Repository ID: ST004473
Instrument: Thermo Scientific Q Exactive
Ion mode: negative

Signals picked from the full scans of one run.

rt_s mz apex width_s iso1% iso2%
240 145.051 3.9e4 39 - -
240 122.976 3.4e4 27 - -
240 185.155 2.2e5 9 - -
240 421.227 1.7e5 16 22 -
240 173.004 1.1e5 5 - -
240 309.174 1.1e5 14 - -
240 279.164 7.5e4 10 - -
240 353.201 6.9e4 8 - -
240 161.036 6.7e4 12 - -
240 215.119 6.7e4 6 - -
240 241.039 6.2e4 5 - -
240 196.025 5.4e4 32 - -
240 205.062 5.1e4 7 - -
240 162.002 4.2e4 5 - -
240 106.981 4.0e4 11 - -
240 123.045 3.5e4 64 - -
240 283.228 3.5e4 6 - -
241 393.278 3.1e5 7 20 27
241 327.077 2.6e5 9 13 -
241 365.247 2.0e5 7 20 56
241 293.179 1.9e5 15 12 -
241 84.009 1.5e5 10 - -
241 132.082 1.2e5 6 - -
241 108.022 9.8e4 16 - -
241 248.080 8.7e4 14 28 -
241 191.979 8.3e4 6 - -
241 248.033 8.3e4 4 - -
241 99.008 7.6e4 40 - -
241 300.114 7.4e4 5 - -
241 329.153 6.1e4 6 - -
241 463.283 5.5e4 4 - -
241 135.945 5.1e4 10 - -
241 213.964 4.7e4 8 - -
241 337.206 4.6e4 12 - -
241 202.072 4.2e4 9 - -
241 117.929 3.7e4 29 - -
243 87.009 3.8e5 11 - -
243 217.062 3.7e5 6 - -
243 173.072 2.8e5 5 - -
243 136.040 2.1e5 9 - -
243 97.965 1.5e5 7 - -
243 295.228 1.1e5 9 - -
243 144.035 8.6e4 6 - -
243 150.056 8.4e4 11 - -
243 131.071 8.2e4 19 - -
243 372.304 8.1e4 8 - -
243 201.103 6.6e4 4 - -
243 212.129 6.2e4 5 - -
243 108.045 6.0e4 20 - -
243 319.241 5.8e4 4 - -
243 99.962 5.7e4 12 - -
243 291.210 5.2e4 4 - -
243 117.046 4.9e4 16 - -
243 117.983 4.4e4 15 - -
243 255.197 4.1e4 10 - -
243 170.051 4.1e4 12 - -
244 146.025 3.6e5 47 10 -
244 146.061 3.6e5 7 - -
244 142.087 3.4e5 6 - -
244 254.023 3.3e5 4 - -
244 333.092 2.8e5 6 - -
244 162.020 2.6e5 9 - -
244 299.259 1.5e5 7 - -
244 149.061 1.4e5 7 - -
244 165.019 1.4e5 11 - -
244 131.038 1.2e5 6 - -
244 200.093 8.3e4 6 - -
244 118.066 6.6e4 15 - -
244 254.070 6.1e4 6 - -
244 227.166 5.8e4 6 - -
244 241.181 5.6e4 7 - -
244 146.032 5.3e4 13 - -
244 168.057 4.4e4 24 - -
244 189.067 4.4e4 14 - -
244 267.197 4.3e4 5 - -
245 219.078 3.7e5 7 - -
245 248.980 3.2e5 7 - -
245 195.089 3.0e5 6 - -
245 116.051 2.9e5 7 - -
245 125.946 2.8e5 7 - -
245 329.483 2.6e5 6 - -
245 123.949 2.6e5 7 - -
245 255.054 2.5e5 6 - -
245 214.072 2.5e5 4 - -
245 301.983 2.5e5 6 - -
245 328.485 2.3e5 6 - -
245 93.035 2.3e5 13 - -
245 303.980 2.2e5 6 - -
245 250.977 2.1e5 6 - -
245 462.990 2.0e5 6 - -
245 199.970 2.0e5 7 - -
245 330.482 2.0e5 6 - -
245 156.030 2.0e5 4 - -
245 313.095 1.9e5 6 - -
245 250.049 1.9e5 4 - -
245 271.228 1.9e5 6 - -
245 246.982 1.7e5 6 - -
245 354.986 1.7e5 6 - -
245 283.097 1.7e5 6 - -
245 108.920 1.6e5 7 - -
245 233.003 1.6e5 6 - -
245 188.035 1.6e5 7 - -
245 356.983 1.6e5 6 - -
245 355.985 1.5e5 6 - -
245 154.051 1.5e5 6 - -
245 409.093 1.4e5 6 - -
245 165.056 1.4e5 6 - -
245 229.044 1.4e5 6 - -
245 106.923 1.4e5 7 - -
245 464.986 1.3e5 7 - -
245 331.480 1.3e5 6 - -
245 183.041 1.3e5 6 - -
245 327.486 1.2e5 6 - -
245 267.091 1.2e5 7 - -
245 158.127 1.2e5 27 - -
245 279.099 1.2e5 6 - -
245 124.040 1.1e5 7 - -
245 460.993 1.1e5 7 - -
245 299.986 1.1e5 9 - -
245 213.150 9.6e4 8 - -
245 184.062 9.0e4 6 - -
245 305.977 8.6e4 6 - -
245 283.192 8.5e4 6 - -
245 127.943 8.2e4 7 - -
245 257.052 8.2e4 7 - -
245 515.993 7.8e4 6 - -
245 199.134 7.7e4 7 - -
245 91.967 7.7e4 9 - -
245 155.083 7.6e4 6 - -
245 762.509 7.5e4 7 - -
245 181.073 7.5e4 6 - -
245 185.118 7.2e4 10 - -
245 209.046 7.1e4 7 - -
245 128.072 6.8e4 9 - -
245 178.950 6.4e4 7 - -
245 311.223 6.4e4 7 - -
245 184.052 6.3e4 10 - -
245 252.974 6.3e4 6 - -
245 313.239 5.9e4 7 - -
245 122.025 5.2e4 70 - -
245 264.088 4.5e4 8 - -
245 176.953 4.5e4 7 - -
245 351.221 4.4e4 36 - -
247 129.092 4.0e5 50 - -
247 247.120 2.9e5 6 - -
247 165.078 2.0e5 7 - -
247 71.014 1.5e5 38 - -
247 766.540 1.4e5 7 48 -
247 137.083 1.1e5 9 - -
247 263.115 9.4e4 6 - -
247 187.134 8.7e4 7 - -
247 299.092 7.9e4 6 - -
247 140.035 7.7e4 9 - -
247 333.112 6.6e4 7 - -
247 170.046 6.1e4 6 - -
247 844.563 5.9e4 9 - -
247 738.509 5.5e4 6 - -
247 285.207 5.4e4 9 - -
247 297.135 4.9e4 6 - -
247 108.057 4.1e4 6 - -
247 136.077 3.6e4 6 - -
247 111.009 3.4e4 31 - -
248 816.532 6.1e4 9 44 -
248 868.608 4.7e4 9 59 -
248 840.576 4.4e4 6 - -
250 116.004 1.7e5 68 - -
250 342.080 1.1e5 10 - -
250 221.053 4.2e4 22 - -
251 132.900 7.6e4 16 - -
251 193.108 5.8e4 6 - -
251 137.892 5.3e4 18 - -
253 76.970 2.1e5 23 - -
253 210.932 1.9e5 15 - -
253 187.051 1.6e5 7 - -
253 135.895 1.6e5 16 - -
253 119.947 1.3e5 13 - -
253 132.954 6.7e4 24 - -
253 172.958 6.1e4 23 - -
253 74.962 4.8e4 18 - -
253 209.934 4.7e4 13 - -
253 194.906 4.4e4 24 - -
253 792.532 4.1e4 12 - -
253 131.091 4.1e4 37 - -
253 816.576 3.5e4 7 - -
253 232.925 3.4e4 26 - -
254 179.038 2.2e5 62 - -
254 312.909 1.6e5 15 22 39
254 276.978 1.4e5 16 18 37
254 152.884 1.0e5 18 - -
254 95.980 9.8e4 25 - -
254 96.977 7.4e4 22 - -
254 250.982 5.4e4 22 - -
254 300.968 4.8e4 15 - -
254 311.912 4.3e4 16 - -
254 121.944 4.2e4 12 - -
254 115.004 3.8e4 47 - -
256 258.921 3.0e5 18 - -
256 128.999 1.7e5 29 - -
256 276.932 1.6e5 16 - -
256 118.001 1.1e5 58 - -
256 130.996 1.1e5 32 - -
256 252.942 1.1e5 57 - -
256 150.887 1.1e5 15 - -
256 175.001 8.5e4 32 - -
256 259.921 5.2e4 16 - -
256 254.939 4.6e4 26 - -
256 92.957 4.5e4 18 - -
256 165.041 4.5e4 37 - -
256 236.033 4.3e4 12 - -
256 275.935 4.0e4 13 - -
256 95.976 3.9e4 22 - -
256 222.991 3.9e4 15 - -
257 98.967 2.7e5 46 - -
257 181.062 2.5e5 9 - -
257 329.923 1.4e5 15 - -
257 108.902 1.3e5 60 - -
257 257.925 7.4e4 18 - -
257 220.971 4.3e4 44 - -
257 117.056 3.7e4 76 - -
259 166.984 5.2e4 35 - -
259 92.899 4.7e4 46 - -
259 119.035 3.9e4 65 - -
259 151.061 3.5e4 53 - -
260 174.964 5.6e4 55 - -
260 92.957 3.4e4 13 - -
262 219.176 3.5e5 75 - -
262 531.124 1.2e5 10 29 91
262 252.055 9.5e4 50 - -
262 442.144 9.4e4 10 - -
262 406.431 6.3e4 9 - -
262 78.986 5.1e4 9 - -
262 586.124 4.8e4 10 - -
262 478.121 4.1e4 10 - -
262 444.141 4.0e4 7 - -
262 480.118 3.9e4 7 - -
262 378.137 3.7e4 9 - -
263 405.907 6.4e4 10 - -
263 130.061 3.7e4 47 - -
263 584.127 3.4e4 9 - -
266 172.088 1.6e5 43 - -
266 171.004 8.7e4 96 - -
266 169.007 8.4e4 81 - -
266 74.024 3.7e4 21 - -
269 216.078 1.3e5 40 16 -
270 224.008 1.4e5 75 - -
270 237.003 4.2e4 116 - -
272 124.052 2.1e5 10 - -
272 202.929 4.5e4 95 - -
272 183.999 3.9e4 120 - -
273 222.011 1.0e5 72 - -
276 205.062 3.6e5 10 10 -
276 187.051 1.1e5 10 - -
276 241.039 6.1e4 10 - -
278 80.965 6.3e4 116 - -
278 158.127 6.1e4 37 - -
278 226.005 6.1e4 85 - -
279 109.041 1.6e5 46 - -
279 91.030 3.7e4 94 - -
281 220.179 5.1e4 106 - -
284 148.040 3.6e5 117 9 -
285 136.040 5.6e4 19 - -
287 118.970 4.0e4 117 - -
291 158.046 2.4e5 12 - -
293 514.285 3.4e4 53 - -
294 184.062 8.4e4 25 - -
296 335.125 1.8e5 22 19 -
296 371.102 8.4e4 23 - -
296 283.084 3.8e4 31 - -
298 305.115 4.4e4 24 - -
298 107.036 4.0e4 22 - -
298 132.057 3.5e4 56 - -
310 70.965 3.7e4 10 - -
310 143.028 3.4e4 10 - -
312 125.036 3.4e4 15 - -
315 158.127 4.0e4 48 - -
316 627.991 3.4e4 40 - -
318 885.550 3.4e4 54 - -
323 196.063 4.6e4 53 - -
325 650.498 3.5e4 40 - -
335 301.108 6.5e4 28 - -
335 695.001 4.9e4 34 - -
337 756.505 6.1e4 91 - -
337 916.512 3.5e4 23 - -
338 948.006 3.8e4 42 - -
339 627.991 4.0e4 33 - -
341 355.485 4.4e4 47 - -
342 391.653 3.4e4 15 - -
344 768.002 5.3e4 13 - -
345 335.125 1.5e5 28 19 -
345 371.102 9.2e4 28 - -
345 333.110 4.7e4 33 - -
345 331.961 3.7e4 41 - -
345 358.463 3.6e4 16 - -
347 757.504 6.1e4 55 - -
347 759.500 5.0e4 51 - -
347 702.502 3.6e4 26 - -
348 728.671 4.2e4 16 - -
348 447.985 3.5e4 7 - -
354 677.999 5.0e4 50 - -
354 498.658 4.7e4 13 - -
354 695.667 3.8e4 47 - -
355 372.304 7.5e4 126 - -
355 494.484 4.8e4 20 - -
355 349.997 3.8e4 19 - -
357 978.015 4.8e4 36 - -
357 929.006 3.8e4 20 - -
357 820.338 3.8e4 16 - -
357 733.000 3.6e4 16 - -
358 676.002 4.7e4 44 - -
358 657.335 4.7e4 36 - -
358 180.947 3.4e4 104 - -
360 604.998 6.5e4 27 - -
361 643.661 5.6e4 20 - -
361 919.507 4.8e4 12 - -
361 624.662 3.6e4 22 - -
361 511.999 3.5e4 13 - -
361 392.984 3.5e4 16 - -
363 442.659 3.4e4 22 - -
367 593.501 5.5e4 70 - -
367 758.502 5.4e4 114 - -
367 704.500 4.1e4 74 - -
367 837.674 3.8e4 26 - -
367 733.996 3.7e4 10 - -
368 604.332 5.9e4 27 - -
368 620.003 5.5e4 88 - -
368 567.000 5.2e4 71 - -
368 661.995 4.7e4 30 - -
368 946.674 4.0e4 16 - -
371 607.660 5.0e4 12 - -
373 141.030 7.1e4 66 - -
373 748.337 4.8e4 26 - -
373 702.502 4.3e4 7 - -
374 981.345 7.2e4 63 - -
374 227.087 6.4e4 24 - -
374 755.507 6.2e4 57 - -
374 161.047 5.5e4 27 - -
374 519.321 5.5e4 32 - -
374 205.039 5.3e4 22 - -
374 819.673 5.1e4 9 - -
376 696.332 7.1e4 30 - -
376 919.508 5.2e4 22 - -
376 759.500 4.5e4 12 - -
376 367.244 3.8e4 90 - -
376 804.669 3.6e4 16 - -
377 122.061 4.0e5 42 - -
377 677.998 5.9e4 40 - -
379 393.278 1.1e5 125 - -
379 237.003 3.5e4 19 - -
379 180.947 3.5e4 9 - -
380 108.046 1.2e5 43 - -
380 121.053 5.2e4 23 - -
380 693.669 5.0e4 22 - -
381 390.987 4.8e4 22 - -
381 943.513 4.2e4 27 - -
381 183.005 3.8e4 12 - -
383 167.998 6.0e4 12 - -
383 329.153 3.9e4 10 - -
384 499.323 6.8e4 37 - -
384 326.188 4.2e4 6 - -
386 625.327 5.8e4 10 - -
386 876.004 5.8e4 54 - -
386 89.043 5.7e4 42 - -
386 916.512 5.3e4 35 - -
386 170.071 4.8e4 26 - -
386 819.007 4.6e4 16 - -
386 379.491 4.5e4 20 - -
386 704.500 4.0e4 17 - -
387 293.176 1.3e5 49 - -
387 982.009 7.9e4 11 - -
387 140.923 7.0e4 16 - -
387 167.054 5.4e4 40 - -
387 593.501 4.5e4 10 - -
389 589.326 8.1e4 50 - -
389 534.989 7.3e4 11 - -
389 836.342 7.1e4 9 - -
389 440.482 5.5e4 81 - -
389 323.011 5.3e4 55 - -
390 496.328 1.4e5 59 - -
390 874.007 9.9e4 58 - -
390 105.019 3.7e4 9 - -
391 927.010 9.1e4 57 - -
391 607.660 8.6e4 37 - -
391 839.505 5.7e4 32 - -
391 703.502 5.4e4 24 - -
391 835.509 5.4e4 10 - -
393 137.083 1.4e5 20 - -
393 215.071 9.7e4 23 - -
393 555.322 8.9e4 39 - -
393 179.094 6.8e4 20 - -
393 729.004 6.7e4 46 - -
393 273.484 4.8e4 49 - -
393 494.484 4.8e4 14 - -
394 269.212 4.2e4 27 - -
394 287.035 4.1e4 29 - -
396 904.259 6.9e4 21 - -
397 786.003 9.3e4 47 - -
397 942.681 7.8e4 37 - -
397 747.669 4.9e4 19 - -
399 165.078 2.7e5 20 - -
399 478.660 4.8e4 7 - -
